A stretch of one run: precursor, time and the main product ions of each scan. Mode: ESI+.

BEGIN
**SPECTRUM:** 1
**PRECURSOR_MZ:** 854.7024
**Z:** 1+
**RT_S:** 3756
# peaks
184.088 ... 406,
538.579 ... 272,
811.670 ... 999,
819.714 ... 413,
836.899 ... 886
END

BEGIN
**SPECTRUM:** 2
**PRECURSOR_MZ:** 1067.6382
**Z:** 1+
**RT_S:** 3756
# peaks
144.044 ... 24,
159.181 ... 22,
227.752 ... 21,
236.769 ... 20,
417.286 ... 53,
571.465 ... 22,
787.333 ... 223,
843.391 ... 999,
899.453 ... 979,
926.393 ... 24,
955.516 ... 855,
1011.573 ... 160
END

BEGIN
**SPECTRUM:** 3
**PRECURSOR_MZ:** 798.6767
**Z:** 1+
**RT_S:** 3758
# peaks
93.900 ... 44,
98.008 ... 42,
114.845 ... 42,
130.030 ... 45,
144.875 ... 42,
164.008 ... 71,
184.073 ... 999,
185.076 ... 160,
264.267 ... 121,
265.269 ... 71,
293.908 ... 47,
340.000 ... 45,
362.896 ... 41,
454.974 ... 48,
537.931 ... 46,
569.024 ... 41,
579.996 ... 50,
629.062 ... 51,
636.627 ... 567,
755.503 ... 78
END

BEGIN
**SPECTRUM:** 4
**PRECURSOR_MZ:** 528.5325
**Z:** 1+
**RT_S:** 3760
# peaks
237.269 ... 485,
431.437 ... 352,
455.275 ... 518,
473.259 ... 196,
511.656 ... 999
END

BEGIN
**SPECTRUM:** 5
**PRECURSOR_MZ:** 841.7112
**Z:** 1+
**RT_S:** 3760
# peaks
183.999 ... 42,
254.180 ... 19,
376.339 ... 19,
404.226 ... 34,
490.438 ... 30,
508.440 ... 21,
517.311 ... 116,
519.348 ... 142,
545.582 ... 21,
557.449 ... 27,
601.779 ... 22,
625.600 ... 22,
633.697 ... 19,
658.676 ... 139,
659.603 ... 69,
660.587 ... 53,
661.580 ... 50,
679.976 ... 70,
757.062 ... 41,
782.635 ... 300,
823.924 ... 48,
841.710 ... 999
END

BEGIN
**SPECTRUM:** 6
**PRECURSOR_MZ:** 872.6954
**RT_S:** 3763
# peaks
183.954 ... 999,
184.965 ... 294,
185.970 ... 104,
466.333 ... 14,
506.394 ... 29,
607.546 ... 38,
608.520 ... 30,
854.684 ... 25
END

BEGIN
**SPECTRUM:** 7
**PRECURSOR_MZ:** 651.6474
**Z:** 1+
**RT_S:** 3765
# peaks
158.979 ... 90,
183.175 ... 69,
185.167 ... 95,
192.038 ... 98,
197.121 ... 129,
199.097 ... 122,
227.113 ... 81,
253.148 ... 101,
265.301 ... 94,
268.272 ... 78,
283.239 ... 81,
299.353 ... 69,
328.350 ... 84,
341.376 ... 821,
342.264 ... 334,
560.629 ... 87,
593.869 ... 101,
594.680 ... 818,
596.811 ... 95,
622.729 ... 156,
632.588 ... 110,
634.723 ... 999
END

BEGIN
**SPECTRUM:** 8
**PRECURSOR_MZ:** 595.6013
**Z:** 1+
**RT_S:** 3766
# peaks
309.326 ... 219,
310.309 ... 701,
311.313 ... 999,
312.317 ... 263,
327.337 ... 329,
328.340 ... 465,
329.343 ... 120,
595.605 ... 21
END

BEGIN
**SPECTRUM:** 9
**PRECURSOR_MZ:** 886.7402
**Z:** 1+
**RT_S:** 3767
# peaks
95.083 ... 39,
99.965 ... 41,
120.999 ... 40,
130.020 ... 34,
165.071 ... 38,
224.777 ... 36,
252.268 ... 194,
264.268 ... 999,
282.280 ... 81,
329.766 ... 39,
355.213 ... 39,
478.793 ... 39,
583.162 ... 43,
618.610 ... 106,
630.620 ... 299,
631.588 ... 57,
632.623 ... 107,
648.621 ... 120,
728.166 ... 37,
729.501 ... 40,
737.037 ... 41,
803.057 ... 42
END

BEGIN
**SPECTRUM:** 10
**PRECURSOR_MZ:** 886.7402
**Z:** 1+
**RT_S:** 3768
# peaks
648.719 ... 139,
666.624 ... 31,
810.691 ... 999,
811.403 ... 15,
828.651 ... 116,
850.700 ... 25,
851.847 ... 16
END

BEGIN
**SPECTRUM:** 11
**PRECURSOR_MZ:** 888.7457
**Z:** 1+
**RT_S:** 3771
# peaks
649.655 ... 25,
650.644 ... 129,
667.779 ... 14,
668.777 ... 19,
810.889 ... 32,
811.844 ... 103,
812.749 ... 999,
813.588 ... 25,
830.629 ... 98,
851.771 ... 18,
870.791 ... 23,
888.736 ... 39
END

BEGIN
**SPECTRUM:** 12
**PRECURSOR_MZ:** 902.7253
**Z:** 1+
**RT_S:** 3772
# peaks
289.025 ... 81,
340.254 ... 236,
392.361 ... 67,
469.477 ... 100,
560.572 ... 47,
565.601 ... 122,
601.689 ... 157,
635.503 ... 78,
648.704 ... 213,
662.637 ... 52,
685.692 ... 129,
717.521 ... 234,
740.692 ... 91,
746.549 ... 112,
773.459 ... 62,
843.628 ... 94,
846.449 ... 999,
866.969 ... 94,
882.785 ... 160,
883.873 ... 294,
885.019 ... 239,
885.642 ... 170
END

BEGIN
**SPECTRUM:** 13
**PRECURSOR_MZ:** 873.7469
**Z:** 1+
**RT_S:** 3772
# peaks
124.999 ... 68,
168.065 ... 16,
170.926 ... 18,
184.073 ... 999,
185.076 ... 320,
186.077 ... 286,
187.081 ... 40,
297.768 ... 19,
311.294 ... 17,
361.198 ... 16,
465.417 ... 15,
468.202 ... 19,
544.587 ... 16,
684.091 ... 17,
764.955 ... 16,
779.101 ... 15,
851.827 ... 19
END

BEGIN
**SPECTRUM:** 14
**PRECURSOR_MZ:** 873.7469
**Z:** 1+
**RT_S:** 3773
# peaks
184.106 ... 360,
274.332 ... 142,
292.298 ... 75,
394.367 ... 397,
436.424 ... 116,
437.363 ... 308,
468.356 ... 398,
477.121 ... 108,
616.673 ... 577,
689.867 ... 588,
698.119 ... 578,
703.010 ... 208,
712.911 ... 145,
730.452 ... 269,
754.847 ... 105,
773.124 ... 305,
802.753 ... 193,
815.345 ... 999,
848.003 ... 328,
856.597 ... 877,
857.642 ... 302,
867.453 ... 324
END

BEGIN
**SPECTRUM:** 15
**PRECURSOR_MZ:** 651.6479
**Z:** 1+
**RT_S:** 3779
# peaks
145.144 ... 24,
159.188 ... 18,
181.102 ... 15,
195.096 ... 25,
213.151 ... 18,
221.200 ... 15,
223.236 ... 14,
241.226 ... 14,
247.274 ... 26,
248.115 ... 31,
341.375 ... 206,
342.403 ... 48,
367.339 ... 42,
389.441 ... 17,
429.406 ... 32,
577.735 ... 14,
617.837 ... 25,
620.824 ... 28,
621.608 ... 119,
631.676 ... 51,
633.753 ... 999,
634.642 ... 29
END

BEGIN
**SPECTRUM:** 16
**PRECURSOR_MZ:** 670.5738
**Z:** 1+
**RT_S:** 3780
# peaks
158.006 ... 51,
166.047 ... 77,
295.198 ... 64,
302.212 ... 131,
306.326 ... 94,
364.748 ... 37,
400.378 ... 156,
403.435 ... 72,
432.390 ... 80,
460.478 ... 89,
482.482 ... 104,
550.715 ... 123,
555.416 ... 138,
587.570 ... 133,
607.584 ... 36,
611.473 ... 65,
625.710 ... 224,
634.751 ... 149,
652.636 ... 999,
653.560 ... 87
END

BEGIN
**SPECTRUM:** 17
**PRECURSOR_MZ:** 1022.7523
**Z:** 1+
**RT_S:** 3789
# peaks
396.233 ... 655,
445.374 ... 339,
603.607 ... 256,
637.651 ... 431,
703.574 ... 456,
710.479 ... 272,
718.641 ... 278,
720.394 ... 424,
724.568 ... 439,
755.968 ... 507,
767.621 ... 375,
796.493 ... 263,
850.662 ... 282,
905.405 ... 200,
962.581 ... 294,
963.785 ... 999,
987.247 ... 176,
992.601 ... 540,
1003.849 ... 355,
1004.630 ... 684,
1005.747 ... 985,
1014.490 ... 328
END

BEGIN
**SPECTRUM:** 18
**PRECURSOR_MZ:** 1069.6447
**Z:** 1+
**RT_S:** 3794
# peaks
115.038 ... 12,
184.069 ... 14,
254.173 ... 11,
264.935 ... 19,
422.375 ... 14,
480.474 ... 15,
592.743 ... 13,
597.776 ... 14,
659.452 ... 18,
680.379 ... 14,
701.685 ... 17,
845.392 ... 34,
851.058 ... 15,
900.454 ... 73,
901.458 ... 163,
906.320 ... 13,
956.519 ... 276,
957.522 ... 999,
1013.587 ... 85
END

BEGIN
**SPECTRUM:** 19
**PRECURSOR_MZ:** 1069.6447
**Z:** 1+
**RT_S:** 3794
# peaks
956.466 ... 36,
957.561 ... 113,
1012.545 ... 121,
1013.607 ... 999,
1014.376 ... 38
END

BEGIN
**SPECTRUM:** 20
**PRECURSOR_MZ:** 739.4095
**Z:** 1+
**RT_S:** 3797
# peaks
193.236 ... 10,
249.289 ... 10,
251.283 ... 15,
265.304 ... 11,
291.323 ... 14,
339.929 ... 190,
347.307 ... 240,
347.940 ... 16,
365.331 ... 999,
417.370 ... 25,
418.410 ... 14,
640.613 ... 10,
641.578 ... 24,
720.047 ... 11,
720.823 ... 18,
722.259 ... 428
END

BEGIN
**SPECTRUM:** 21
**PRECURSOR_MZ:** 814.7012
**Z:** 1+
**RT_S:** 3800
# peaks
120.966 ... 57,
164.008 ... 93,
172.220 ... 35,
184.073 ... 999,
207.998 ... 100,
225.817 ... 40,
265.271 ... 71,
372.982 ... 39,
380.312 ... 36,
401.728 ... 37,
496.192 ... 46,
543.017 ... 33,
651.533 ... 54,
673.512 ... 211,
679.868 ... 40,
714.094 ... 39,
716.461 ... 47
END

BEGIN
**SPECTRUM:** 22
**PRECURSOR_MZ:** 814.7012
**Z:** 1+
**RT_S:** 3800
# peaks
184.121 ... 31,
607.708 ... 14,
628.593 ... 16,
629.640 ... 215,
632.751 ... 25,
633.750 ... 40,
634.762 ... 68,
650.699 ... 11,
652.667 ... 30,
673.539 ... 219,
677.615 ... 11,
691.606 ... 19,
716.547 ... 68,
755.664 ... 10,
771.437 ... 218,
772.570 ... 12,
796.699 ... 999,
797.617 ... 29
END

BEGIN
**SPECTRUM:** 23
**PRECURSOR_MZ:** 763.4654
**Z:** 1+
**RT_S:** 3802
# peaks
183.991 ... 999,
185.083 ... 104,
197.210 ... 20,
264.271 ... 23,
265.216 ... 32,
283.327 ... 28,
322.010 ... 179,
389.411 ... 224,
407.486 ... 719,
452.555 ... 27,
476.230 ... 23,
505.795 ... 25,
525.336 ... 25,
608.542 ... 21,
614.638 ... 30,
620.701 ... 37,
622.717 ... 29,
625.590 ... 26,
665.516 ... 40,
718.770 ... 28,
744.707 ... 22,
746.336 ... 245
END

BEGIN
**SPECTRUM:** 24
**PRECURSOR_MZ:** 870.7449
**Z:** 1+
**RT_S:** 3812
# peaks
183.977 ... 325,
608.562 ... 16,
632.636 ... 120,
650.646 ... 98,
794.782 ... 999,
811.193 ... 14,
812.664 ... 572,
813.519 ... 12,
834.684 ... 13
END

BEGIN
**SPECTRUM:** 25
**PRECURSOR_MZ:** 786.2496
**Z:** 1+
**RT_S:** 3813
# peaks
184.006 ... 895,
469.236 ... 111,
490.313 ... 219,
534.293 ... 258,
540.322 ... 77,
604.396 ... 450,
663.562 ... 93,
688.626 ... 500,
703.736 ... 129,
726.440 ... 212,
727.485 ... 447,
743.430 ... 479,
744.678 ... 105,
750.791 ... 514,
756.643 ... 482,
767.783 ... 999
END

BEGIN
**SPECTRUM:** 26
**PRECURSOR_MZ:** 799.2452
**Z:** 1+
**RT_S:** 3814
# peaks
264.248 ... 343,
265.330 ... 387,
266.268 ... 548,
267.270 ... 111,
390.325 ... 76,
419.310 ... 74,
614.728 ... 116,
615.648 ... 100,
616.739 ... 376,
617.735 ... 999,
618.780 ... 757,
619.666 ... 778,
620.680 ... 349,
621.638 ... 93,
635.705 ... 353,
636.723 ... 358,
637.815 ... 435,
659.655 ... 135,
669.730 ... 66,
740.656 ... 404,
781.860 ... 102,
786.556 ... 61
END

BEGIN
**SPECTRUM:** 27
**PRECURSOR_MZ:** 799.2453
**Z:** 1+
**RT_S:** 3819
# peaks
264.220 ... 237,
265.280 ... 582,
266.226 ... 405,
369.360 ... 49,
390.258 ... 135,
615.590 ... 156,
616.639 ... 806,
617.710 ... 999,
618.649 ... 740,
619.653 ... 262,
620.627 ... 121,
634.593 ... 493,
635.689 ... 555,
636.681 ... 266,
657.499 ... 48,
710.869 ... 63,
739.519 ... 165,
740.784 ... 71,
755.633 ... 260,
770.965 ... 48,
780.790 ... 108,
781.825 ... 72
END

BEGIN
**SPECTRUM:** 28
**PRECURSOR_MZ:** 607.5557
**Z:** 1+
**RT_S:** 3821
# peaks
153.174 ... 128,
165.002 ... 101,
248.285 ... 642,
259.043 ... 227,
265.283 ... 671,
266.293 ... 904,
267.267 ... 361,
268.289 ... 304,
323.186 ... 114,
326.364 ... 182,
327.355 ... 103,
338.684 ... 111,
341.080 ... 165,
342.420 ... 441,
343.367 ... 91,
379.401 ... 178,
453.811 ... 155,
480.369 ... 86,
545.966 ... 129,
550.616 ... 250,
551.361 ... 999,
593.967 ... 87
END

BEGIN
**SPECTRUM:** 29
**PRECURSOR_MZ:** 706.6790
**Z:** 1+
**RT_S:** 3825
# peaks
105.110 ... 29,
115.144 ... 27,
184.073 ... 999,
190.987 ... 29,
264.268 ... 160,
281.325 ... 35,
282.279 ... 33,
387.144 ... 30,
454.227 ... 45,
580.368 ... 51,
655.524 ... 34,
692.362 ... 32,
698.849 ... 30
END

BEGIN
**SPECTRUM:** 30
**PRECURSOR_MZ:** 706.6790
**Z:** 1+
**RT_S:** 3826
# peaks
184.089 ... 147,
267.206 ... 131,
340.349 ... 61,
357.377 ... 93,
408.362 ... 96,
409.384 ... 78,
453.265 ... 130,
461.300 ... 92,
469.540 ... 107,
566.509 ... 75,
575.494 ... 56,
579.522 ... 291,
580.515 ... 999,
609.630 ... 98,
617.752 ... 172,
633.618 ... 85,
634.640 ... 273,
635.544 ... 119,
657.715 ... 115,
688.625 ... 161,
689.652 ... 297,
690.618 ... 257
END

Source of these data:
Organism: Mus musculus
Instrument: LTQ Orbitrap Velos
This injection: extract: MPLEx chloroform/methanol, lipid phase; strain: C57BL/6J; material: brain cortex; time: 2 days; treatment: mock (PBS); method: LC-MS/MS lipidomics, positive mode, C18 150 mm
Dataset: Mouse cortex lipidome response to West Nile Virus
Tags: omics, lipidomics, WNV
Accession: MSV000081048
